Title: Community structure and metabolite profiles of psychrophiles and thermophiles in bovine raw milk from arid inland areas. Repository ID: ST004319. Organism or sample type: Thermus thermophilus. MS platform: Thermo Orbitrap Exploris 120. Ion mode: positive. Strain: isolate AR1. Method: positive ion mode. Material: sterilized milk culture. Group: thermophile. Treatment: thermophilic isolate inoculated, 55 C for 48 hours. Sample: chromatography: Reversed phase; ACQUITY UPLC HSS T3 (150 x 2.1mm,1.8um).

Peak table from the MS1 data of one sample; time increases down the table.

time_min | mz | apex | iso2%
6.24 | 291.1936 | 3.1e5 | -
6.24 | 233.1903 | 1.0e5 | -
6.24 | 167.1433 | 5.7e4 | -
6.24 | 181.1227 | 5.6e4 | -
6.24 | 791.6342 | 4.8e4 | -
6.24 | 415.2457 | 3.9e5 | -
6.24 | 532.3560 | 2.3e5 | -
6.24 | 307.2274 | 1.3e5 | -
6.24 | 855.5007 | 1.0e5 | -
6.24 | 178.9910 | 1.0e5 | -
6.24 | 393.2636 | 9.5e4 | -
6.24 | 408.3530 | 8.4e4 | -
6.24 | 337.2748 | 7.5e4 | -
6.24 | 230.2483 | 6.6e4 | -
6.24 | 953.6397 | 6.6e4 | -
6.24 | 774.5993 | 5.2e4 | -
6.24 | 386.2100 | 5.1e4 | -
6.25 | 347.2197 | 2.3e5 | -
6.25 | 369.1826 | 2.1e5 | -
6.25 | 325.2380 | 2.0e5 | -
6.25 | 375.2531 | 1.8e5 | -
6.25 | 414.2401 | 1.5e5 | -
6.25 | 391.1652 | 1.2e5 | -
6.25 | 328.2254 | 1.2e5 | -
6.25 | 740.5223 | 8.6e4 | -
6.25 | 129.0661 | 5.7e4 | -
6.25 | 771.5148 | 5.5e4 | -
6.25 | 801.6863 | 2.3e5 | -
6.25 | 127.1119 | 1.5e5 | -
6.25 | 223.2060 | 8.2e4 | -
6.25 | 685.4738 | 7.8e4 | -
6.25 | 553.5111 | 6.5e4 | -
6.25 | 371.1023 | 6.4e4 | -
6.25 | 205.1954 | 6.3e4 | -
6.25 | 957.6288 | 5.6e4 | -
6.25 | 313.2380 | 5.4e4 | -
6.25 | 271.2275 | 4.8e4 | -
6.26 | 209.1540 | 2.6e5 | -
6.26 | 324.2516 | 7.8e4 | -
6.26 | 351.3011 | 7.2e4 | -
6.26 | 985.6443 | 1.4e5 | -
6.26 | 399.8503 | 1.1e5 | -
6.26 | 280.0971 | 6.8e4 | -
6.26 | 337.2366 | 6.6e4 | -
6.26 | 547.1659 | 5.8e4 | -
6.27 | 433.3298 | 2.7e5 | -
6.27 | 258.2430 | 8.1e4 | -
6.27 | 113.0347 | 6.4e4 | -
6.27 | 686.4776 | 5.3e4 | -
6.27 | 191.1797 | 5.3e4 | -
6.27 | 303.3051 | 9.8e4 | -
6.27 | 351.2151 | 6.7e4 | -
6.27 | 659.4667 | 6.3e4 | -
6.27 | 596.4775 | 5.9e4 | -
6.27 | 757.5232 | 5.8e4 | -
6.27 | 311.2219 | 4.7e4 | -
6.28 | 456.4420 | 2.6e5 | -
6.28 | 269.1654 | 8.0e4 | -
6.28 | 772.5854 | 6.2e4 | -
6.28 | 367.2636 | 5.7e4 | -
6.28 | 115.0755 | 1.2e5 | -
6.28 | 464.3013 | 6.5e4 | -
6.28 | 380.3899 | 6.2e4 | -
6.28 | 333.2050 | 5.8e4 | -
6.28 | 443.3345 | 5.4e4 | -
6.29 | 338.3695 | 3.2e5 | -
6.29 | 113.0963 | 2.6e5 | -
6.29 | 386.3640 | 2.0e5 | -
6.29 | 384.3847 | 7.9e4 | -
6.29 | 237.6610 | 7.2e4 | -
6.29 | 301.2166 | 6.5e4 | -
6.29 | 561.4884 | 5.5e4 | -
6.29 | 398.3864 | 4.9e4 | -
6.29 | 774.6402 | 4.8e4 | -
6.29 | 338.3155 | 3.1e5 | -
6.29 | 280.2640 | 3.0e5 | -
6.29 | 833.5185 | 1.5e5 | -
6.29 | 320.2569 | 1.4e5 | -
6.29 | 440.3181 | 1.2e5 | -
6.29 | 385.8353 | 1.1e5 | -
6.29 | 129.0912 | 1.1e5 | -
6.29 | 418.3364 | 9.8e4 | -
6.29 | 425.3793 | 8.3e4 | -
6.29 | 850.5455 | 6.9e4 | -
6.29 | 654.6043 | 6.8e4 | -
6.29 | 235.1696 | 6.7e4 | -
6.29 | 343.2863 | 6.1e4 | -
6.29 | 675.6767 | 5.5e4 | -
6.29 | 338.3635 | 2.6e5 | -
6.29 | 197.1539 | 1.2e5 | -
6.29 | 317.2110 | 8.4e4 | -
6.29 | 263.2373 | 7.1e4 | -
6.29 | 617.5148 | 7.0e4 | -
6.29 | 749.5343 | 6.3e4 | -
6.30 | 816.7033 | 1.6e5 | -
6.30 | 217.1477 | 7.5e4 | -
6.30 | 385.3493 | 6.3e4 | -
6.30 | 414.3216 | 5.7e4 | -
6.30 | 382.3686 | 3.4e5 | -
6.30 | 399.3483 | 1.9e5 | -
6.30 | 351.2535 | 1.7e5 | -
6.30 | 702.5075 | 1.1e5 | -
6.30 | 722.5798 | 1.0e5 | -
6.30 | 721.4756 | 1.0e5 | -
6.30 | 369.2640 | 9.2e4 | -
6.30 | 539.1652 | 8.2e4 | -
6.30 | 700.6456 | 7.3e4 | -
6.30 | 773.2372 | 7.2e4 | -
6.30 | 144.0658 | 6.0e4 | -
6.30 | 691.1579 | 4.9e4 | -
6.31 | 338.3209 | 2.5e5 | -
6.31 | 391.2461 | 2.4e5 | -
6.31 | 358.9524 | 2.2e5 | -
6.31 | 406.0727 | 1.7e5 | -
6.31 | 788.6724 | 1.6e5 | -
6.31 | 356.9559 | 1.5e5 | -
6.31 | 360.9495 | 1.4e5 | -
6.31 | 322.3190 | 1.4e5 | -
6.31 | 509.2798 | 9.1e4 | -
6.31 | 411.3627 | 7.8e4 | -
6.31 | 817.6522 | 7.7e4 | -
6.31 | 273.2543 | 7.4e4 | -
6.31 | 390.2986 | 6.7e4 | -
6.31 | 229.1434 | 6.5e4 | -
6.31 | 768.2816 | 1.3e5 | -
6.31 | 564.4631 | 1.1e5 | -
6.31 | 408.0696 | 1.1e5 | -
6.31 | 703.5758 | 8.6e4 | -
6.31 | 868.7229 | 7.2e4 | -
6.32 | 372.3478 | 3.7e5 | -
6.32 | 694.5487 | 8.9e4 | -
6.32 | 401.3458 | 7.6e4 | -
6.32 | 354.4106 | 6.8e4 | -
6.32 | 589.5198 | 6.1e4 | -
6.32 | 885.6097 | 5.1e4 | -
6.32 | 141.9835 | 4.7e4 | -
6.32 | 291.1957 | 2.5e5 | -
6.32 | 908.5391 | 2.0e5 | -
6.32 | 313.2743 | 1.5e5 | -
6.32 | 112.0207 | 7.9e4 | -
6.32 | 321.2423 | 6.8e4 | -
6.32 | 409.3470 | 6.8e4 | -
6.32 | 388.2558 | 6.7e4 | -
6.32 | 137.1076 | 6.0e4 | -
6.32 | 677.3732 | 5.6e4 | -
6.33 | 255.2323 | 2.8e5 | -
6.33 | 293.2118 | 1.3e5 | -
6.33 | 237.2217 | 1.2e5 | -
6.33 | 230.2483 | 7.5e4 | -
6.33 | 305.0577 | 5.7e4 | -
6.33 | 425.2804 | 5.2e4 | -
6.33 | 908.4699 | 4.0e5 | 22
6.33 | 276.1598 | 2.3e5 | -
6.33 | 886.4892 | 2.2e5 | -
6.33 | 677.5250 | 1.8e5 | -
6.33 | 772.5847 | 8.3e4 | -
6.33 | 602.5235 | 7.7e4 | -
6.33 | 904.5674 | 6.8e4 | -
6.33 | 721.5104 | 6.0e4 | -
6.34 | 394.4049 | 3.4e5 | -
6.34 | 302.1114 | 3.3e5 | -
6.34 | 430.3900 | 1.2e5 | -
6.34 | 533.3601 | 1.0e5 | -
6.34 | 382.4046 | 1.0e5 | -
6.34 | 378.3241 | 9.7e4 | -
6.34 | 226.9519 | 6.2e4 | -
6.34 | 521.1386 | 6.5e4 | -
6.34 | 360.3634 | 6.3e4 | -
6.34 | 835.6685 | 6.0e4 | -
6.34 | 708.4710 | 5.3e4 | -
6.35 | 455.3530 | 9.5e4 | -
6.35 | 102.1279 | 8.5e4 | -
6.35 | 296.3316 | 8.2e4 | -
6.35 | 801.6199 | 7.7e4 | -
6.35 | 253.2167 | 5.3e4 | -
6.35 | 699.4979 | 3.9e5 | 20
6.35 | 791.6349 | 6.6e4 | -
6.35 | 258.2432 | 6.2e4 | -
6.36 | 303.2325 | 1.9e5 | -
6.36 | 392.3415 | 1.8e5 | -
6.36 | 342.3738 | 1.1e5 | -
6.36 | 556.4434 | 9.5e4 | -
6.36 | 191.1435 | 9.4e4 | -
6.36 | 808.5842 | 7.6e4 | -
6.36 | 331.9170 | 6.6e4 | -
6.36 | 310.3113 | 5.4e4 | -
6.36 | 946.7796 | 1.6e5 | -
6.36 | 291.0091 | 1.1e5 | -
6.36 | 383.2046 | 6.8e4 | -
6.36 | 297.1966 | 6.4e4 | -
6.36 | 853.3860 | 6.4e4 | -
6.36 | 283.2636 | 6.1e4 | -
6.36 | 363.1969 | 6.1e4 | -
6.36 | 443.3350 | 5.5e4 | -
6.36 | 417.2412 | 5.3e4 | -
6.36 | 763.6048 | 5.1e4 | -
6.37 | 309.0763 | 1.9e5 | -
6.37 | 837.2109 | 1.4e5 | -
6.37 | 699.2235 | 1.2e5 | -
6.37 | 563.1717 | 9.6e4 | -
